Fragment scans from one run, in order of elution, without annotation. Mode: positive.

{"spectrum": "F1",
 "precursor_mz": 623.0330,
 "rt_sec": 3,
 "peaks": [[393.9702, 21], [413.9750, 10], [415.9741, 12], [455.9865, 15], [475.9922, 21], [477.9890, 35], [540.0066, 100], [541.0059, 11], [558.0186, 29], [623.0323, 85]]}

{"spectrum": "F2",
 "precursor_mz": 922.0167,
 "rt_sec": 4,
 "peaks": [[301.1430, 18], [302.1482, 6], [433.9316, 3], [789.9982, 2], [922.0126, 100]]}

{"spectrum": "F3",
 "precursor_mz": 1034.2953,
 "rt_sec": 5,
 "peaks": [[189.0204, 2], [301.0969, 3], [301.1392, 11], [413.2643, 100], [414.2683, 28], [415.2494, 2], [415.2808, 2], [454.2927, 5], [644.0094, 4]]}

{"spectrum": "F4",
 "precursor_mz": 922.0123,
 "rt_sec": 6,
 "peaks": [[301.1330, 15], [302.1542, 7], [303.0925, 2], [303.1511, 2], [643.9789, 3], [677.9909, 6], [789.8720, 2], [790.0042, 3], [790.9195, 3], [922.0137, 100]]}

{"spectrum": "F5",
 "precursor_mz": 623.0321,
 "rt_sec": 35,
 "peaks": [[331.9529, 17], [393.9708, 25], [413.9782, 18], [415.9709, 15], [455.9834, 20], [475.9906, 21], [477.9890, 39], [540.0058, 100], [558.0154, 30], [623.0330, 98]]}

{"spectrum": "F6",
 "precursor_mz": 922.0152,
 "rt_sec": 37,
 "peaks": [[142.9397, 2], [181.0311, 3], [301.0497, 3], [301.1402, 12], [303.2033, 3], [483.9735, 3], [789.9404, 4], [790.0042, 4], [835.2720, 3], [922.0178, 100]]}

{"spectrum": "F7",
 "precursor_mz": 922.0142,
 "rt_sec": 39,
 "peaks": [[168.0676, 3], [279.0266, 3], [291.0709, 4], [293.0607, 3], [301.1350, 8], [413.2506, 5], [565.9618, 3], [626.3889, 3], [677.9921, 6], [922.0229, 100]]}

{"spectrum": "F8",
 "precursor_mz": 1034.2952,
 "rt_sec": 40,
 "peaks": [[295.1805, 3], [301.1379, 11], [341.2433, 3], [413.2626, 100], [414.1826, 5], [414.2682, 21]]}

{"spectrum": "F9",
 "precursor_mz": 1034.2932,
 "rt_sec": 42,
 "peaks": [[203.0418, 3], [300.8809, 3], [301.0687, 3], [301.1426, 13], [396.7818, 4], [413.2625, 100], [414.2686, 26], [454.2915, 4], [628.4076, 3], [643.9993, 7]]}

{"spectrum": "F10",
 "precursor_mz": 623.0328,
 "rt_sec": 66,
 "peaks": [[331.9532, 13], [393.9706, 22], [413.9760, 14], [415.9713, 15], [455.9874, 18], [475.9947, 25], [477.9877, 41], [540.0065, 100], [558.0176, 35], [623.0336, 100]]}

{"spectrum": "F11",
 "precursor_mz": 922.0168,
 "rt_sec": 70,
 "peaks": [[246.0157, 3], [301.1407, 20], [302.1393, 4], [353.1321, 4], [376.9941, 3], [413.2404, 3], [414.2546, 3], [789.9716, 3], [922.0154, 100]]}

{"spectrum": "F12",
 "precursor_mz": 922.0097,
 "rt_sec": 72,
 "peaks": [[301.1423, 15], [302.1403, 6], [622.0691, 3], [626.8938, 3], [643.9971, 3], [746.0396, 3], [790.0096, 5], [922.0132, 100]]}

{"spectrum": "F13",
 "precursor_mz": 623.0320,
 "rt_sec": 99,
 "peaks": [[331.9526, 14], [393.9695, 25], [413.9771, 18], [415.9694, 18], [455.9883, 20], [475.9937, 26], [477.9908, 38], [540.0067, 100], [558.0158, 34], [623.0303, 87]]}

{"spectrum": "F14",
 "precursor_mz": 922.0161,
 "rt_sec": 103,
 "peaks": [[301.0966, 3], [301.1414, 19], [302.1265, 5], [528.6018, 3], [565.9727, 3], [622.0312, 3], [644.0196, 6], [922.0186, 100]]}

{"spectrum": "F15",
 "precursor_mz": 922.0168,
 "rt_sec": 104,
 "peaks": [[191.0206, 3], [301.1373, 18], [302.1438, 7], [383.9702, 3], [413.2508, 5], [442.9580, 3], [789.9177, 6], [922.0162, 100]]}

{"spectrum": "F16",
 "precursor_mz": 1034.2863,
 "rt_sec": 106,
 "peaks": [[301.0583, 3], [301.1401, 18], [302.1286, 3], [413.1329, 3], [413.1890, 9], [413.2644, 100], [414.2699, 34], [415.2715, 6], [454.3058, 4], [644.0136, 5]]}

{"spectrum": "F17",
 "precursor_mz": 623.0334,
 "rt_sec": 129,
 "peaks": [[331.9538, 13], [393.9705, 24], [413.9767, 14], [415.9667, 14], [455.9870, 20], [475.9935, 26], [477.9898, 41], [540.0049, 100], [558.0164, 33], [623.0316, 86]]}

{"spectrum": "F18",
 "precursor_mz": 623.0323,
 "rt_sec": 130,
 "peaks": [[331.9523, 17], [393.9695, 26], [413.9749, 17], [415.9711, 16], [455.9869, 26], [475.9923, 27], [477.9879, 39], [540.0062, 100], [558.0186, 40], [623.0332, 91]]}

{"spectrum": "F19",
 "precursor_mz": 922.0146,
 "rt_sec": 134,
 "peaks": [[209.1198, 2], [301.1409, 13], [302.1017, 2], [302.1352, 3], [789.9251, 3], [789.9713, 3], [922.0169, 100]]}

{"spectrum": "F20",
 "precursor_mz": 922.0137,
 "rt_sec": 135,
 "peaks": [[204.0563, 2], [301.1417, 13], [302.1253, 4], [565.2166, 2], [677.9775, 2], [789.9855, 3], [922.0165, 100]]}

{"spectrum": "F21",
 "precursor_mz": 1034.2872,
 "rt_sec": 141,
 "peaks": [[170.9978, 3], [301.1434, 12], [357.2108, 3], [413.1417, 3], [413.2622, 100], [414.2212, 7], [414.2650, 20], [415.2613, 3], [644.0128, 3], [974.7310, 2]]}

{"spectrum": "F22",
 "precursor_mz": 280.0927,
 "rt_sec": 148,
 "peaks": [[108.0436, 55], [122.0699, 12], [124.0859, 68], [149.0241, 67], [150.0304, 11], [156.0121, 35], [186.0289, 12], [204.0426, 100], [206.0405, 8], [213.1135, 25]]}

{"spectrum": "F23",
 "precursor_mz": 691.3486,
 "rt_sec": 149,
 "peaks": [[189.0043, 6], [301.0086, 7], [301.0724, 100], [301.1443, 31], [302.0792, 10], [302.1440, 9], [413.1783, 8], [413.2602, 52], [414.2626, 13], [622.0354, 10]]}

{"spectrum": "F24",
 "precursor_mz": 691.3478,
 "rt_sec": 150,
 "peaks": [[171.0118, 7], [226.0275, 7], [300.9977, 5], [301.0699, 100], [301.1443, 19], [302.0724, 21], [303.0646, 8], [413.2631, 60], [414.2688, 24], [621.9741, 5]]}

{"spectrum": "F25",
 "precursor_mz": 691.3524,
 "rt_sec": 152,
 "peaks": [[146.0656, 3], [189.0214, 3], [300.9867, 3], [301.0724, 100], [301.1398, 16], [302.0777, 11], [303.0628, 4], [413.2607, 51], [414.2671, 18], [622.0186, 4]]}

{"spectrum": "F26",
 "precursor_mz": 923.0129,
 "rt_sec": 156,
 "peaks": [[301.0728, 100], [301.1454, 15], [302.0547, 5], [302.0844, 13], [303.0673, 8], [323.0471, 4], [482.2189, 4], [677.9269, 5], [789.9994, 5], [923.0160, 27]]}

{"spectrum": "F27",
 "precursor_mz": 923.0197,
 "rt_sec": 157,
 "peaks": [[225.9853, 4], [301.0727, 100], [301.1311, 11], [302.0701, 22], [302.3112, 3], [303.0651, 8], [305.0614, 3], [341.9443, 4], [789.9922, 3], [923.0235, 39]]}

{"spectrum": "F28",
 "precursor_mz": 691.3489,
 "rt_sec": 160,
 "peaks": [[171.0044, 3], [189.0178, 4], [226.0214, 3], [301.0717, 100], [301.1360, 11], [302.0683, 10], [303.0708, 10], [413.2612, 39], [414.2695, 13]]}

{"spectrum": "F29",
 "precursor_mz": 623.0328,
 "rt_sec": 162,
 "peaks": [[331.9554, 15], [393.9698, 24], [413.9732, 15], [415.9717, 14], [455.9872, 23], [475.9908, 27], [477.9877, 44], [540.0064, 100], [558.0187, 37], [623.0325, 98]]}

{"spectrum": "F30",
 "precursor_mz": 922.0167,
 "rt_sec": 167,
 "peaks": [[279.0961, 3], [301.0736, 11], [301.1380, 14], [302.1455, 3], [413.2773, 4], [437.1854, 3], [532.1611, 3], [795.0540, 3], [922.0151, 100]]}

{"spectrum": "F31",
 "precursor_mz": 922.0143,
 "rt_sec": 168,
 "peaks": [[301.0454, 6], [301.0813, 12], [301.1389, 16], [302.0783, 6], [308.1644, 3], [316.1439, 3], [356.1396, 4], [670.0899, 3], [677.9522, 4], [922.0143, 100]]}

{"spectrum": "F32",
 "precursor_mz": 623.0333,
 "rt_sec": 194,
 "peaks": [[351.9568, 12], [393.9690, 29], [413.9733, 15], [415.9719, 16], [455.9857, 22], [475.9966, 22], [477.9893, 44], [540.0064, 100], [558.0183, 33], [623.0323, 93]]}

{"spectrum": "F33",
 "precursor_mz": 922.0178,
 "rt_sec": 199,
 "peaks": [[185.1067, 4], [185.1315, 4], [285.1447, 3], [301.1418, 15], [453.1469, 3], [454.0180, 3], [521.2668, 4], [789.9392, 3], [790.0043, 5], [922.0152, 100]]}

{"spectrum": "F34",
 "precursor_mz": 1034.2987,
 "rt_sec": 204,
 "peaks": [[171.0031, 7], [189.0139, 4], [301.1376, 10], [373.2433, 6], [413.2664, 100], [414.2689, 29], [415.2731, 9], [454.2853, 5], [519.2287, 4], [539.2506, 4]]}

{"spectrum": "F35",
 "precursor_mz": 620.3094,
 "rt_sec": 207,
 "peaks": [[331.9531, 11], [393.9707, 21], [413.9747, 15], [415.9754, 16], [455.9875, 18], [475.9950, 23], [477.9906, 41], [540.0063, 100], [541.0098, 10], [558.0173, 32]]}

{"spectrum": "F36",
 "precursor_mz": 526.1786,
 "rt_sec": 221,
 "peaks": [[387.1791, 14], [405.1882, 12], [485.1469, 31], [486.1541, 13], [503.0823, 15], [503.1634, 100], [504.1599, 23], [505.1570, 9], [521.1586, 7], [526.1738, 8]]}

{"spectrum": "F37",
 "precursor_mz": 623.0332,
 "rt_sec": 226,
 "peaks": [[331.9516, 15], [393.9706, 22], [413.9773, 15], [415.9725, 16], [455.9885, 22], [475.9927, 23], [477.9908, 38], [540.0066, 100], [558.0168, 34], [623.0304, 87]]}

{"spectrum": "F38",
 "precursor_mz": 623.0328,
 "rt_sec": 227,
 "peaks": [[393.9689, 24], [413.9746, 14], [415.9727, 14], [455.9876, 22], [475.9876, 18], [477.9886, 37], [540.0056, 100], [541.0119, 14], [558.0160, 35], [623.0305, 92]]}

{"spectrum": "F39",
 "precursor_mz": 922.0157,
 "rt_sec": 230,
 "peaks": [[95.0489, 3], [144.0626, 4], [216.1380, 4], [301.1376, 12], [409.2358, 4], [504.9184, 3], [565.9368, 3], [570.2323, 4], [790.0121, 4], [922.0121, 100]]}

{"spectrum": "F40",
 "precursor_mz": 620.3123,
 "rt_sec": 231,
 "peaks": [[138.0543, 31], [186.0740, 15], [204.0872, 34], [393.9717, 25], [413.9759, 20], [455.9867, 18], [475.9952, 24], [477.9883, 35], [540.0056, 100], [558.0184, 39]]}

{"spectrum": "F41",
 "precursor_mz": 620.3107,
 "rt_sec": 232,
 "peaks": [[138.0543, 15], [204.0845, 12], [393.9707, 25], [413.9765, 19], [415.9732, 12], [455.9898, 18], [475.9939, 20], [477.9888, 39], [540.0059, 100], [558.0172, 37]]}

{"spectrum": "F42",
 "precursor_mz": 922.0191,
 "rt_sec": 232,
 "peaks": [[129.0694, 3], [167.0810, 3], [291.1307, 4], [301.0804, 4], [301.1387, 7], [357.2380, 5], [431.1756, 3], [529.2712, 4], [677.9220, 4], [922.0126, 100]]}

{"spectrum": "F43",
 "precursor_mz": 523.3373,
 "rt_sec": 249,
 "peaks": [[159.1182, 28], [161.1344, 8], [173.1336, 10], [175.1496, 10], [257.2244, 10], [283.1873, 11], [283.2407, 100], [284.2444, 20], [343.2711, 25], [480.3224, 12]]}

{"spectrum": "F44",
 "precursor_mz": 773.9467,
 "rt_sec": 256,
 "peaks": [[337.2514, 15], [338.2542, 5], [462.2659, 100], [463.2694, 29], [464.2678, 9], [480.2762, 42], [481.2800, 14], [498.2872, 28], [499.2899, 8], [516.2980, 10]]}

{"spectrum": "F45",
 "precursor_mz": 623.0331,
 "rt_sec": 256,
 "peaks": [[331.9536, 11], [393.9710, 21], [413.9744, 14], [415.9713, 14], [455.9868, 20], [475.9923, 21], [477.9890, 39], [540.0067, 100], [558.0187, 31], [623.0317, 97]]}

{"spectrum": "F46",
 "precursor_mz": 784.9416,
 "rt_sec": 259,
 "peaks": [[337.2548, 17], [413.2622, 11], [462.2652, 95], [463.2707, 32], [480.2755, 41], [481.2848, 15], [498.2914, 20], [520.2724, 20], [538.2817, 100], [539.2853, 26]]}

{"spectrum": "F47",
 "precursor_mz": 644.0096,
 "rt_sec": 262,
 "peaks": [[126.0578, 6], [204.0865, 11], [341.2179, 6], [462.2451, 7], [538.2377, 7], [554.1230, 7], [554.2504, 100], [555.2381, 29], [556.2340, 9], [644.0071, 9]]}

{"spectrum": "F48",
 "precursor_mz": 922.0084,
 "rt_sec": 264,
 "peaks": [[301.1407, 9], [462.2782, 8], [480.2778, 10], [481.2841, 7], [520.2665, 16], [521.2391, 8], [522.2748, 9], [554.2095, 9], [554.2489, 6], [922.0120, 100]]}

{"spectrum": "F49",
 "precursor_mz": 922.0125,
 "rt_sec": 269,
 "peaks": [[301.1414, 11], [534.2020, 5], [538.2489, 4], [554.2145, 4], [554.2496, 6], [560.2505, 7], [604.1603, 4], [622.0157, 5], [666.2636, 5], [922.0106, 100]]}

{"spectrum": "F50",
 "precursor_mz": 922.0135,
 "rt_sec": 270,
 "peaks": [[301.1261, 16], [393.2124, 5], [413.2532, 7], [473.2243, 4], [560.2570, 5], [673.7553, 4], [744.0681, 4], [789.9915, 4], [918.4336, 4], [922.0148, 100]]}

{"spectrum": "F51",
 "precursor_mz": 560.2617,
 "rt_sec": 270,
 "peaks": [[139.0686, 6], [164.9196, 6], [176.1524, 6], [242.0153, 5], [256.1048, 5], [295.2224, 5], [299.1912, 5], [403.2091, 5], [472.1222, 5], [560.2609, 100]]}

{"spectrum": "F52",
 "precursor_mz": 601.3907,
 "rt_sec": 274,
 "peaks": [[213.1650, 11], [253.1908, 11], [255.2066, 8], [323.2717, 9], [349.2837, 13], [367.3000, 11], [368.3009, 11], [385.3079, 100], [386.3097, 23], [403.3200, 31]]}

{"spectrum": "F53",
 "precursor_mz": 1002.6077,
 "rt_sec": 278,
 "peaks": [[339.2658, 2], [464.2811, 100], [465.2845, 32], [466.2820, 10], [482.2910, 13], [483.2953, 4], [500.3026, 3]]}

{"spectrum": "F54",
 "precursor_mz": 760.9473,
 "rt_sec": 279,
 "peaks": [[464.2814, 100], [465.2854, 28], [466.2824, 8], [482.2913, 13], [486.2642, 24], [487.2646, 8], [504.2748, 23], [505.2750, 9], [522.2850, 62], [523.2856, 19]]}

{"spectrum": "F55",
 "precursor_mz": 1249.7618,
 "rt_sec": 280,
 "peaks": [[464.2814, 100], [465.2831, 31], [482.2929, 84], [483.2970, 21], [484.2978, 8], [500.3063, 54], [501.3087, 13], [999.6029, 66], [1000.6097, 44], [1001.6049, 20]]}

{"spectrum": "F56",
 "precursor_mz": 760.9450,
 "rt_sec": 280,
 "peaks": [[464.2804, 100], [465.2843, 28], [466.2853, 12], [482.2904, 14], [486.2635, 27], [487.2690, 9], [504.2724, 31], [522.2863, 73], [523.2910, 22], [524.2790, 8]]}

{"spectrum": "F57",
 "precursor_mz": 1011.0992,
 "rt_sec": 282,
 "peaks": [[464.2819, 98], [465.2845, 28], [466.2824, 10], [482.2915, 40], [483.2965, 17], [500.3012, 17], [504.2693, 9], [522.2858, 100], [523.2883, 29], [524.2832, 10]]}

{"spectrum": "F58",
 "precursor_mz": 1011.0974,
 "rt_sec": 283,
 "peaks": [[464.2805, 94], [465.2880, 28], [466.2852, 8], [482.2911, 43], [483.2965, 9], [500.3020, 13], [504.2758, 9], [522.2838, 100], [523.2864, 29], [524.2841, 14]]}

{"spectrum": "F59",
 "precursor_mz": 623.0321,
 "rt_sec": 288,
 "peaks": [[331.9510, 15], [393.9713, 29], [413.9760, 16], [455.9848, 22], [475.9934, 24], [477.9863, 35], [540.0052, 100], [541.0088, 14], [558.0197, 30], [623.0320, 95]]}

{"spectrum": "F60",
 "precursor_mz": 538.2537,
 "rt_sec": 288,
 "peaks": [[148.0007, 4], [299.0353, 3], [485.2454, 3], [502.2257, 7], [520.2420, 15], [521.2471, 3], [522.2011, 3], [522.2354, 3], [536.2368, 4], [538.2504, 100]]}

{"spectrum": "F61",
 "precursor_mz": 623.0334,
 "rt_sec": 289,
 "peaks": [[351.9598, 14], [393.9713, 27], [415.9714, 14], [455.9848, 22], [475.9931, 25], [477.9895, 41], [540.0057, 100], [541.0107, 14], [558.0177, 36], [623.0332, 98]]}

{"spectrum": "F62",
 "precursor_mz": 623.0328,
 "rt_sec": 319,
 "peaks": [[331.9548, 13], [393.9690, 29], [413.9748, 19], [415.9685, 14], [455.9887, 23], [475.9935, 24], [477.9881, 42], [540.0070, 100], [558.0176, 33], [623.0325, 93]]}

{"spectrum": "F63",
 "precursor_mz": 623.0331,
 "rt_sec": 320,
 "peaks": [[393.9710, 24], [413.9750, 17], [415.9737, 17], [455.9859, 23], [475.9966, 21], [477.9897, 41], [540.0062, 100], [541.0115, 13], [558.0184, 41], [623.0325, 91]]}

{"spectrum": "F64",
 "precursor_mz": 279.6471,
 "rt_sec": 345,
 "peaks": [[104.1100, 21], [125.0006, 11], [149.0214, 40], [150.0213, 12], [184.0732, 100], [190.9660, 16], [216.9758, 32], [228.9853, 15], [240.1015, 17], [246.9877, 16]]}

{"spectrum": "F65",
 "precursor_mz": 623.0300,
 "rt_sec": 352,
 "peaks": [[331.9514, 16], [393.9684, 23], [413.9784, 13], [415.9712, 15], [455.9845, 24], [475.9921, 26], [477.9895, 48], [540.0062, 87], [558.0137, 29], [623.0355, 100]]}

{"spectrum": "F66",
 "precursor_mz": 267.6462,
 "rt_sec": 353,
 "peaks": [[104.1057, 28], [112.9904, 14], [130.9981, 10], [149.0127, 10], [167.0252, 9], [184.0728, 100], [190.9648, 16], [210.9685, 10], [216.9791, 26], [228.9780, 39]]}

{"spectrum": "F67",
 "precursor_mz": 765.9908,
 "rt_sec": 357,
 "peaks": [[104.1068, 39], [184.0729, 20], [459.2434, 30], [460.2412, 8], [496.3372, 9], [518.2417, 9], [518.3214, 100], [519.3264, 20], [520.3301, 5], [522.3611, 4]]}

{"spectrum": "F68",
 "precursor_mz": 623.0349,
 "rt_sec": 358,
 "peaks": [[393.9697, 27], [413.9833, 23], [415.9759, 15], [455.9904, 18], [475.9948, 25], [477.9880, 44], [540.0067, 92], [541.0132, 14], [558.0150, 35], [623.0330, 100]]}

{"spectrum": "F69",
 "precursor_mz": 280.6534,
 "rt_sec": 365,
 "peaks": [[104.1031, 23], [124.9996, 27], [131.0019, 14], [149.0184, 25], [167.0235, 13], [184.0732, 100], [190.9532, 13], [198.9648, 13], [216.9720, 19], [228.9790, 13]]}

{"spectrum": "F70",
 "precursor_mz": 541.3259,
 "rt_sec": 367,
 "peaks": [[104.0724, 3], [104.1055, 22], [146.9804, 24], [164.9911, 4], [184.0743, 7], [339.2960, 16], [483.2626, 3], [485.1645, 6], [485.2621, 100], [486.2668, 10]]}

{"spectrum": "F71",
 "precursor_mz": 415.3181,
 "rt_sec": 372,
 "peaks": [[109.1018, 32], [135.1175, 37], [161.0957, 49], [163.1142, 33], [175.1115, 52], [175.1472, 36], [243.2099, 42], [261.2211, 41], [397.3070, 85], [415.3153, 100]]}

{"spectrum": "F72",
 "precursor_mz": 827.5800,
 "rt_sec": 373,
 "peaks": [[184.0735, 5], [301.1388, 11], [302.1433, 3], [413.2637, 100], [414.2647, 24], [415.2749, 4], [415.3235, 3]]}

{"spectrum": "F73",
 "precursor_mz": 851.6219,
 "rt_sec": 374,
 "peaks": [[184.0756, 27], [413.2693, 5], [437.1897, 13], [437.2989, 100], [438.1935, 6], [438.3035, 22], [439.1942, 4], [439.3013, 9], [455.3062, 21], [478.3207, 4]]}

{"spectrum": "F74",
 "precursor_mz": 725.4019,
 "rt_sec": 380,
 "peaks": [[135.0014, 5], [184.0758, 24], [185.0685, 5], [301.1439, 15], [335.1224, 100], [336.1329, 20], [337.1141, 5], [413.2067, 6], [413.2679, 39], [414.2595, 14]]}

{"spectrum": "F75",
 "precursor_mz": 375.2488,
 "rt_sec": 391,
 "peaks": [[127.0379, 5], [245.1282, 3], [249.1066, 5], [315.1866, 5], [331.2184, 4], [375.2466, 100]]}

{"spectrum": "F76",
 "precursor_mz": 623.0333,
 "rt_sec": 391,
 "peaks": [[184.0714, 19], [393.9700, 23], [413.9709, 14], [415.9750, 18], [455.9827, 26], [475.9969, 26], [477.9872, 45], [540.0083, 100], [558.0170, 25], [623.0344, 96]]}

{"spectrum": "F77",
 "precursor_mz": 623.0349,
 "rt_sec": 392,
 "peaks": [[331.9550, 18], [393.9681, 26], [413.9706, 19], [415.9753, 18], [455.9879, 25], [475.9944, 30], [477.9893, 43], [540.0079, 100], [558.0198, 37], [623.0349, 90]]}

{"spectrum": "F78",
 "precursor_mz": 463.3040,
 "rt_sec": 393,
 "peaks": [[109.0961, 6], [127.0390, 6], [142.9348, 6], [143.0173, 6], [184.0279, 6], [184.0770, 14], [294.3193, 22], [312.3282, 9], [337.1597, 6], [463.3005, 100]]}

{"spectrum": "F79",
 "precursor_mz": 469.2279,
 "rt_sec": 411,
 "peaks": [[124.9371, 23], [156.9645, 93], [184.0674, 6], [212.9884, 14], [301.2137, 6], [437.1432, 11], [437.2072, 68], [438.2168, 18], [439.2207, 6], [469.2276, 100]]}

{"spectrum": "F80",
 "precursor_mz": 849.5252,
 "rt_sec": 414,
 "peaks": [[104.1041, 7], [112.9973, 11], [169.0257, 84], [184.0729, 100], [185.0752, 6], [187.0302, 11], [313.2037, 8], [313.2717, 89], [314.2766, 20], [407.2536, 15]]}

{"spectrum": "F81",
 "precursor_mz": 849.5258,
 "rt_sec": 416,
 "peaks": [[113.0007, 9], [169.0255, 64], [170.0265, 8], [184.0727, 100], [187.0386, 8], [239.2406, 8], [313.2729, 84], [314.2708, 14], [407.2533, 17], [469.2288, 9]]}

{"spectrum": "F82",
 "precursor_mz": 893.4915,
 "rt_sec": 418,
 "peaks": [[156.9630, 4], [184.0754, 34], [313.2631, 5], [437.1537, 4], [437.1933, 6], [438.2093, 5], [447.2347, 6], [469.1635, 18], [469.2252, 100], [470.2296, 20]]}

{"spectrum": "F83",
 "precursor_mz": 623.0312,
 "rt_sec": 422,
 "peaks": [[331.9560, 14], [393.9731, 29], [413.9791, 21], [455.9831, 26], [475.9887, 26], [477.9925, 38], [540.0040, 92], [540.9988, 15], [558.0177, 38], [623.0361, 100]]}

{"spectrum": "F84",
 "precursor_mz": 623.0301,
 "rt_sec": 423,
 "peaks": [[393.9684, 33], [413.9672, 19], [415.9733, 20], [455.9932, 20], [475.9893, 30], [477.9906, 50], [540.0032, 100], [541.0117, 16], [558.0204, 33], [623.0320, 92]]}

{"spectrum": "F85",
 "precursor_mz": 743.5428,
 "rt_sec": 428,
 "peaks": [[184.0731, 5], [189.0143, 3], [301.1390, 12], [331.2120, 2], [353.2585, 3], [413.2637, 100], [414.2661, 26], [415.2671, 4]]}

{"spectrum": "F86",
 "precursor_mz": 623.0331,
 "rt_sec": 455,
 "peaks": [[351.9633, 13], [393.9734, 31], [413.9775, 17], [415.9691, 12], [455.9929, 21], [475.9955, 22], [477.9854, 35], [540.0062, 95], [558.0159, 34], [623.0331, 100]]}

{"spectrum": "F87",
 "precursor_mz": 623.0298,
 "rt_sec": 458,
 "peaks": [[393.9717, 20], [413.9704, 15], [415.9734, 20], [455.9861, 18], [475.9977, 18], [477.9841, 36], [539.9343, 9], [540.0042, 86], [558.0133, 30], [623.0330, 100]]}

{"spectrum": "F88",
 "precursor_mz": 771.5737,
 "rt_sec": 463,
 "peaks": [[184.0728, 55], [185.0817, 6], [189.0125, 6], [226.9585, 2], [301.1390, 15], [381.2939, 3], [413.1540, 4], [413.2616, 100], [414.2635, 21], [415.2737, 3]]}

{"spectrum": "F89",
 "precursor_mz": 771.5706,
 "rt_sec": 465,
 "peaks": [[124.9978, 3], [184.0725, 97], [185.0752, 4], [189.0161, 4], [301.1418, 19], [381.2912, 5], [413.2607, 100], [414.2666, 31], [415.2497, 4], [454.2995, 4]]}

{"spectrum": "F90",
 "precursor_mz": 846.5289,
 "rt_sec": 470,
 "peaks": [[146.9801, 16], [184.0724, 100], [310.9230, 7], [455.3355, 6], [544.2992, 5], [595.4577, 7], [719.4431, 9], [720.4590, 6], [778.4766, 8], [778.5302, 21]]}

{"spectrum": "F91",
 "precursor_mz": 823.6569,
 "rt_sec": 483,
 "peaks": [[184.0729, 100], [185.0726, 7], [423.3194, 61], [424.3216, 13], [441.2979, 7], [441.3333, 19], [641.5190, 10], [645.4670, 14], [695.4586, 7], [769.4924, 12]]}

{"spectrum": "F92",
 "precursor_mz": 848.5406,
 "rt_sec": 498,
 "peaks": [[146.9827, 61], [184.0763, 16], [575.4986, 17], [597.4855, 67], [598.4847, 24], [721.4757, 56], [722.4793, 20], [780.5547, 100], [781.5482, 31], [782.5383, 14]]}

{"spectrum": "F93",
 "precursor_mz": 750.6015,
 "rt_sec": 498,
 "peaks": [[146.9837, 5], [184.0764, 6], [189.0147, 4], [301.1402, 13], [302.1457, 3], [413.2651, 100], [414.2689, 29], [415.2655, 3], [571.4818, 2]]}

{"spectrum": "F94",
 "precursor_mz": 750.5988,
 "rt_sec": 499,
 "peaks": [[146.9810, 5], [184.0769, 10], [189.0157, 4], [301.1365, 16], [413.2633, 100], [414.2692, 28], [415.2742, 5], [454.2955, 4], [571.4662, 5], [695.4694, 4]]}

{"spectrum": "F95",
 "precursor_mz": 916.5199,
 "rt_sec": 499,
 "peaks": [[146.9822, 7], [575.5059, 8], [597.4833, 7], [721.4763, 19], [722.4480, 6], [722.4902, 7], [780.4345, 11], [780.5534, 100], [781.5522, 40], [782.5512, 10]]}

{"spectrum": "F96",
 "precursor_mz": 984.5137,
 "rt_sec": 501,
 "peaks": [[146.9840, 28], [184.0720, 15], [597.4872, 24], [598.4913, 9], [721.4828, 22], [722.4756, 17], [780.5486, 100], [781.5488, 55], [782.5189, 12], [782.5690, 8]]}

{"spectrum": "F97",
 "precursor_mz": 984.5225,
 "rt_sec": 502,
 "peaks": [[146.9816, 25], [184.0737, 11], [597.4916, 20], [598.4919, 12], [721.4816, 23], [722.4758, 12], [780.5547, 100], [781.4828, 13], [781.5548, 44], [782.5576, 17]]}

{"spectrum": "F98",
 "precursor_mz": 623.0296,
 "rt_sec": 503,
 "peaks": [[289.9429, 13], [331.9518, 19], [393.9667, 24], [413.9727, 19], [415.9739, 23], [455.9869, 16], [475.9971, 20], [477.9906, 31], [540.0097, 100], [558.0201, 40]]}

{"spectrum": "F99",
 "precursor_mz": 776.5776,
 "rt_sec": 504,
 "peaks": [[146.9811, 100], [164.9905, 8], [184.0729, 98], [465.2348, 9], [575.5005, 40], [576.5013, 7], [597.4868, 99], [598.4872, 10], [721.4747, 58], [722.4797, 11]]}

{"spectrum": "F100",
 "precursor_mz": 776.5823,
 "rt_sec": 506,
 "peaks": [[146.9815, 100], [164.9952, 5], [184.0725, 82], [185.0742, 5], [465.2319, 5], [575.5023, 41], [597.4844, 78], [598.4940, 10], [721.4749, 44], [722.4791, 8]]}

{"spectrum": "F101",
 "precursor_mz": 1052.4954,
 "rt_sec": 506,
 "peaks": [[146.9801, 10], [184.0767, 8], [575.5009, 6], [597.4927, 10], [598.4889, 9], [721.4655, 25], [722.4776, 6], [780.5484, 100], [781.5551, 34], [782.5824, 10]]}

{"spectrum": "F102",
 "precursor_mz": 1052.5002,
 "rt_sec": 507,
 "peaks": [[146.9832, 21], [184.0746, 8], [597.4845, 23], [598.4892, 7], [721.3679, 7], [721.4659, 26], [722.4719, 15], [780.5494, 100], [781.5618, 70], [782.5547, 17]]}

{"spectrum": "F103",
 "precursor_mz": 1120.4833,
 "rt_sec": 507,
 "peaks": [[146.9810, 14], [184.0683, 17], [597.4899, 7], [721.4824, 20], [722.4682, 10], [780.5511, 100], [781.4149, 8], [781.5560, 36], [782.5207, 8], [848.5466, 6]]}

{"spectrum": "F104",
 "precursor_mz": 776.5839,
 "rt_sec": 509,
 "peaks": [[146.9810, 100], [164.9937, 4], [184.0727, 68], [185.0751, 5], [465.2324, 6], [575.5027, 35], [597.4842, 76], [598.4846, 9], [721.4750, 44], [722.4868, 7]]}

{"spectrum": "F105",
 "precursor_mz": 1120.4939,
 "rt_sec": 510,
 "peaks": [[146.9840, 15], [184.0725, 15], [721.4741, 23], [722.4825, 9], [780.5456, 100], [781.4173, 7], [781.5546, 43], [782.5541, 12], [848.5440, 12], [849.5602, 7]]}

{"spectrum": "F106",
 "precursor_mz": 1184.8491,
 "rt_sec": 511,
 "peaks": [[184.0701, 16], [721.4794, 9], [780.5511, 100], [781.5550, 33], [782.5563, 9], [806.5718, 8], [830.5264, 13], [830.5726, 15], [831.5677, 16], [848.5452, 16]]}

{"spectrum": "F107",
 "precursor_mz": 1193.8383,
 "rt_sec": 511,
 "peaks": [[146.9795, 11], [184.0749, 21], [721.4650, 24], [780.5518, 100], [781.4593, 12], [781.5555, 54], [782.5128, 14], [782.5588, 13], [806.5605, 12], [830.5580, 17]]}

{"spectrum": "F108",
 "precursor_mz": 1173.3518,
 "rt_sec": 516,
 "peaks": [[146.9827, 12], [184.0718, 68], [597.4916, 12], [721.4822, 33], [722.4878, 14], [780.5491, 100], [781.5497, 43], [782.5646, 17], [806.5720, 20], [830.5751, 14]]}

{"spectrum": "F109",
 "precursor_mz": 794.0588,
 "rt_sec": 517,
 "peaks": [[146.9800, 24], [164.0064, 9], [184.0726, 100], [597.4659, 9], [613.4784, 14], [721.4798, 16], [737.4780, 19], [747.4813, 10], [780.5458, 29], [781.5356, 14]]}

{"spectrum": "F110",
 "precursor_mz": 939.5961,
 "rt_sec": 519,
 "peaks": [[146.9781, 6], [226.9473, 4], [721.4905, 4], [745.4624, 4], [780.5466, 6], [804.5218, 5], [805.5518, 4], [806.5521, 6], [937.5022, 5], [939.5974, 100]]}

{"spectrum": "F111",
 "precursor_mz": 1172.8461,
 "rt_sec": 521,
 "peaks": [[184.0726, 18], [721.4796, 16], [758.5850, 13], [780.5513, 100], [781.5517, 39], [782.5709, 12], [806.5214, 19], [806.5850, 11], [807.5784, 15], [830.5783, 21]]}

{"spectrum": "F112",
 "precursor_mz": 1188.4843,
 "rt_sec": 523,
 "peaks": [[146.9806, 11], [184.0718, 30], [597.4872, 12], [721.4832, 21], [780.4002, 14], [780.5516, 100], [781.5390, 41], [782.5707, 11], [806.5589, 17], [848.5436, 14]]}

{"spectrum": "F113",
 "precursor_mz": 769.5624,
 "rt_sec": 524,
 "peaks": [[146.9811, 11], [184.0726, 100], [226.9456, 14], [341.3073, 7], [597.4891, 6], [627.5306, 19], [628.5385, 9], [721.4963, 6], [758.5710, 14], [759.5718, 10]]}

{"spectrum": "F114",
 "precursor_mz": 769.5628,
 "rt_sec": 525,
 "peaks": [[146.9805, 9], [184.0719, 100], [200.9462, 4], [226.9463, 12], [341.3035, 8], [627.5340, 22], [628.5427, 8], [721.4857, 8], [758.5682, 12], [759.5659, 5]]}

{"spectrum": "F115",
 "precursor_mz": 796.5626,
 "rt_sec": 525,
 "peaks": [[146.9814, 24], [184.0719, 100], [185.0760, 5], [226.9523, 6], [597.4759, 9], [613.4678, 19], [721.4875, 6], [737.4793, 14], [738.4834, 7], [780.5342, 6]]}

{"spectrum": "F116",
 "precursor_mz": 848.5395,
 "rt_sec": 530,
 "peaks": [[146.9819, 80], [575.5059, 22], [576.5150, 11], [597.4821, 65], [598.4867, 33], [721.4792, 62], [722.4803, 48], [780.5511, 100], [781.5562, 52], [782.5432, 15]]}

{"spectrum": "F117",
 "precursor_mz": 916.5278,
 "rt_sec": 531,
 "peaks": [[146.9801, 48], [226.9499, 13], [597.4800, 35], [598.5004, 17], [721.4768, 45], [722.4817, 15], [780.4761, 18], [780.5539, 100], [781.5446, 45], [782.5529, 15]]}

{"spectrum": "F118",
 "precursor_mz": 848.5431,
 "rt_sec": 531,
 "peaks": [[146.9817, 100], [575.5035, 21], [597.4845, 81], [598.4896, 36], [721.4811, 64], [722.4824, 21], [780.4199, 10], [780.5512, 99], [781.5506, 46], [782.5571, 11]]}

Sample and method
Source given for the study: animalia
Instrument: maXis
Preparation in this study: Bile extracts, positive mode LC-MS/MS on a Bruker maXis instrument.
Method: positive mode LC-MS/MS, maXis
Material: bile
Study: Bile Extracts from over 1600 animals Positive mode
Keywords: Bile Acids, Animals, Bile Salts
